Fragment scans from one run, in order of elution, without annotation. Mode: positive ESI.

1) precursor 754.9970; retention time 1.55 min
MZ	Abundance
104.108	46
184.075	92
313.276	13
419.257	18
459.249	214
460.252	15
478.334	74
496.340	818
497.342	49
510.361	17
518.323	999
519.326	42
599.452	39
754.990	289

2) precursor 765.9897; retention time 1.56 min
MZ	Abundance
104.109	21
459.247	236
518.321	999
519.320	47
765.985	196

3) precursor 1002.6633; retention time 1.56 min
MZ	Abundance
104.108	8
184.072	6
459.253	15
478.331	14
496.338	165
497.351	9
510.364	9
518.321	98
519.326	7
534.302	9
599.445	7
754.984	13
991.669	489
992.674	48
999.445	5
999.476	6
1002.655	999

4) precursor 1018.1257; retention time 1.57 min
MZ	Abundance
104.108	8
184.073	31
478.326	10
496.341	85
497.348	11
510.359	11
522.355	35
523.351	7
955.506	11
1014.878	5
1018.130	999

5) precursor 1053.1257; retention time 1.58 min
MZ	Abundance
104.107	40
459.238	9
459.258	37
460.265	9
496.342	124
497.359	27
518.319	398
519.335	96
597.262	15
599.456	26
993.585	6
993.678	6
1010.650	13
1013.600	34
1013.645	13
1013.661	47
1021.644	43
1022.106	17
1022.139	179
1022.168	6
1022.643	13
1053.135	999

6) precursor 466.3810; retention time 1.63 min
MZ	Abundance
201.158	105
224.184	222
277.217	82
389.352	98
403.341	149
403.363	149
413.342	999
431.345	822
449.372	862
466.384	508

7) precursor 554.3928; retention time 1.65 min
MZ	Abundance
104.108	28
184.074	139
478.329	70
496.340	999
554.393	120

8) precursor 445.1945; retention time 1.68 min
MZ	Abundance
159.081	32
213.169	9
215.146	55
223.056	136
241.061	39
257.041	131
271.197	67
279.101	10
279.119	42
281.138	32
297.124	22
333.065	57
333.076	34
335.183	11
389.132	268
445.192	999

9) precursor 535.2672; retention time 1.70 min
MZ	Abundance
59.064	151
104.105	11
183.051	8
184.079	6
229.007	12
240.103	10
255.150	10
279.255	8
355.269	9
414.972	9
435.168	18
435.192	10
475.184	10
475.287	7
476.229	7
476.252	10
477.212	23
517.439	14
518.401	20
535.271	999

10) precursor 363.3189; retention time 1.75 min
MZ	Abundance
59.062	27
89.062	388
133.088	335
177.110	155
195.124	999
238.158	72
242.950	145
262.198	38
280.154	272
280.174	194
303.220	182
305.159	122
321.183	125

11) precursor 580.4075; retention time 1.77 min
MZ	Abundance
104.108	23
184.074	116
504.345	64
522.357	999
580.407	138

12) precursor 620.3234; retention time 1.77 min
MZ	Abundance
88.112	6
104.108	28
162.947	21
184.075	48
259.018	6
282.042	6
319.198	7
321.214	35
441.205	10
445.208	13
457.195	36
457.216	6
465.179	43
501.227	26
504.280	66
521.261	6
560.302	118
567.435	6
620.321	999

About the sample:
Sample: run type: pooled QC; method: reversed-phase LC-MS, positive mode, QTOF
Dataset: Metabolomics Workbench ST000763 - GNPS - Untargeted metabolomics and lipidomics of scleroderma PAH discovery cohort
